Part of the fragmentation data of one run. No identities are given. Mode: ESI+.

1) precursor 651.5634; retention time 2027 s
70.0674;4
115.0876;5
351.2891;2
351.3062;3
369.3177;8
378.2955;2
651.5550;100

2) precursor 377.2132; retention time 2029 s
80.9487;2
165.0656;3
347.1686;86
362.1890;100
362.2014;31
377.2146;32

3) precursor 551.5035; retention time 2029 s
104.0725;10
136.0624;4
215.0840;9
216.0921;14
383.3037;13
401.3138;6
551.4982;100

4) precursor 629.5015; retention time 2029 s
89.0617;15
133.0855;33
177.1105;33
221.1475;11
265.1699;6
354.2207;4
415.2430;36
415.2551;100
416.2354;24
416.2535;84
612.4476;9
629.5040;99

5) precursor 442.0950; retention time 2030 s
385.0974;16
413.1051;6
424.2644;3
442.1001;100

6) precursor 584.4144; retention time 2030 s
87.0454;1
89.0616;17
133.0861;24
177.1028;2
177.1166;8
269.1443;2
327.2070;4
371.2291;100
567.4523;6
567.4678;3
584.4074;7

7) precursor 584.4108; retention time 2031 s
89.0593;18
133.0855;49
164.9196;4
177.1071;30
177.1217;10
195.1221;6
221.1364;8
265.1738;9
283.1748;5
327.2009;18
371.1951;5
371.2275;100
371.2531;13
567.4254;13

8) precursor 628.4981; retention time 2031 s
89.0602;38
133.0879;72
177.1109;31
221.1380;19
239.1502;3
371.2239;20
404.1048;8
404.1332;8
415.2453;49
415.2640;100
611.4824;42

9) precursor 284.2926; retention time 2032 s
73.0301;28
136.0723;21
148.1129;7
149.0616;62
239.1479;9
284.2907;100

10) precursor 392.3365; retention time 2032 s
93.0367;1
122.0317;1
149.0233;100
150.0263;45
359.0672;10

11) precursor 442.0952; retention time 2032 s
329.1168;4
330.0981;1
385.0898;7
385.1121;5
413.0876;10
414.0979;6
442.0905;100

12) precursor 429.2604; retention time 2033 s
83.0862;3
303.3018;8
310.2785;10
321.3193;15
338.3222;8
338.3404;47
429.2583;100

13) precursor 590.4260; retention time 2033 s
129.0566;2
185.0821;12
189.0825;8
209.1257;9
239.2376;7
317.1273;22
427.3021;38
441.3033;14
441.3157;16
441.3366;23
590.4254;100

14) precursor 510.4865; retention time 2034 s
57.0712;9
228.2336;100
256.2656;61
309.2738;46
309.2931;78

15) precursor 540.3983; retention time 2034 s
57.0697;1
89.0609;25
133.0845;32
177.1143;15
239.1461;11
256.2625;12
283.1753;2
283.2572;3
284.2961;3
285.0450;2
309.1960;2
311.3051;7
327.1993;100
523.3941;9
523.4393;5

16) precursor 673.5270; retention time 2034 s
89.0602;23
133.0854;51
134.0951;18
177.1152;16
178.1168;4
221.1325;23
266.1594;10
459.2738;100
459.2964;20
460.2642;27
460.2924;74
656.5112;16

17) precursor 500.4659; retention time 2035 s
69.0725;1
86.1020;1
227.1951;4
227.2070;14
255.2336;64
283.2601;88
500.4665;100

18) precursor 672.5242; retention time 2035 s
89.0605;28
133.0852;37
177.1127;14
221.1438;18
265.1712;3
311.2999;3
342.7859;6
459.2650;43
459.2880;86
626.8055;8
655.4923;32
672.5147;100

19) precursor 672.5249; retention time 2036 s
89.0623;13
133.0842;15
177.1022;4
177.1125;11
177.1272;4
459.2809;85
655.5197;6
672.5330;100

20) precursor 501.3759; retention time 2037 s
255.2359;17
284.2744;100
311.2898;29
499.7772;36

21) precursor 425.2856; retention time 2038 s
217.0632;19
311.1568;100
365.1762;72
365.2050;96

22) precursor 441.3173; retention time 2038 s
55.0561;5
81.0731;7
185.0750;3
230.2336;7
256.2765;8
441.3164;100

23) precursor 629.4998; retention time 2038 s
89.0612;30
133.0779;21
133.0924;5
177.1057;16
178.1167;4
415.2478;66
416.2614;38
629.5001;100

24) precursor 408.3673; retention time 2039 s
80.9512;3
85.1005;3
89.0606;61
149.0160;13
177.1140;29
195.1213;100
362.3226;20

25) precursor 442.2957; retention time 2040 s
107.0488;23
163.1129;56
191.0948;10
191.1104;10
285.1420;12
329.1283;26
385.0997;100
413.0990;15
414.0950;15

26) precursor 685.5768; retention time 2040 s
73.0449;4
95.0869;4
147.0627;3
156.0700;25
207.0339;24
208.0412;7
221.0805;22
267.0114;4
313.2709;37
340.9954;3
341.0198;36
342.0107;21
342.0360;5
355.0723;17
356.0623;12
412.3057;100
412.3312;24
429.0815;12
429.0991;16
430.0770;35
430.1080;8
496.4081;11
551.4911;9
551.5143;9
650.4999;22
650.5351;64

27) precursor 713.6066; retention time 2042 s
301.2062;100

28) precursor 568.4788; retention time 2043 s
269.2401;100
327.1968;18

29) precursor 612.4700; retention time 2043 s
73.0507;15
221.0859;12
222.0796;5
223.0818;14
250.9832;10
266.9901;14
267.0050;16
268.9925;27
269.2407;9
269.2546;31
281.0495;18
282.2705;11
283.0547;22
285.0217;3
355.0546;12
355.0833;19
356.0548;16
356.0737;41
357.0659;100
386.9577;10
402.9605;10
402.9775;5
417.0279;3
595.4427;16
612.4717;67

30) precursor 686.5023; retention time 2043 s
73.0507;10
157.0663;4
157.0719;13
207.0297;6
221.0817;9
222.0943;11
266.9900;19
267.0068;12
268.0132;5
268.9995;14
281.0531;12
283.0482;5
326.0006;8
326.9926;21
341.0153;33
342.0083;11
342.0281;5
343.0162;38
355.0580;5
355.0761;20
357.0653;36
400.9771;9
402.9733;12
412.3263;9
413.2986;100
413.3215;12
429.0789;9
429.0958;3
430.0786;27
431.0730;23
431.0943;68
447.1151;3
551.4985;10
651.5233;31
651.5432;35
686.5065;11

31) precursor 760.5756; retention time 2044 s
117.0976;4
133.0860;6
177.1153;5
281.0450;24
282.0538;24
283.0454;9
328.9614;13
357.0725;7
430.0790;15
743.5334;19
760.5749;100

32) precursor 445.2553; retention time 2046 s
73.0470;14
147.0569;5
175.0159;11
242.0322;13
341.0116;54
367.8007;32
371.1685;24
399.2043;100
445.2603;44

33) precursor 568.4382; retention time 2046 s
87.0449;8
89.0613;12
133.0914;13
269.2364;41
269.2512;100
284.2845;12
284.3007;14
311.2875;38

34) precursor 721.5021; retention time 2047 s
721.3983;3
721.4523;27
721.5095;100
721.5582;15
721.5862;5
721.6115;3

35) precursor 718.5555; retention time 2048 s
133.0895;87
701.4921;100

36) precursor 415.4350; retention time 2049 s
119.0875;100
295.1987;30
295.2138;5
397.4247;59
415.4406;11

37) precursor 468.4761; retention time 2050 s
57.0745;7
133.0822;7
177.1133;30
184.2000;12
202.2124;8
212.2343;100
230.2464;48
283.2604;75

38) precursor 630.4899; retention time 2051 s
71.0849;14
613.4890;100

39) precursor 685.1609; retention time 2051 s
73.0487;12
147.0638;10
148.0677;7
149.0542;2
190.9973;2
207.0278;15
208.0325;7
221.0852;21
222.0840;9
225.0484;2
266.9990;15
267.9929;10
281.0536;14
282.0518;15
295.0963;2
295.1117;3
296.0985;5
324.9879;6
325.9878;6
341.0166;60
342.0175;53
355.0706;29
356.0694;28
372.1144;2
385.9487;2
400.9761;6
400.9968;4
401.9769;15
429.0884;46
430.0892;100
445.1154;2
446.1239;2
476.0103;2
489.0467;2
490.0411;3
490.0696;2

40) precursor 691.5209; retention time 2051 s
256.8164;100
343.1764;29
435.2660;65

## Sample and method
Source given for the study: vinegar
Mass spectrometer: Agilent 5977B,  TripleTOF5600
Material: commercial vinegar
Data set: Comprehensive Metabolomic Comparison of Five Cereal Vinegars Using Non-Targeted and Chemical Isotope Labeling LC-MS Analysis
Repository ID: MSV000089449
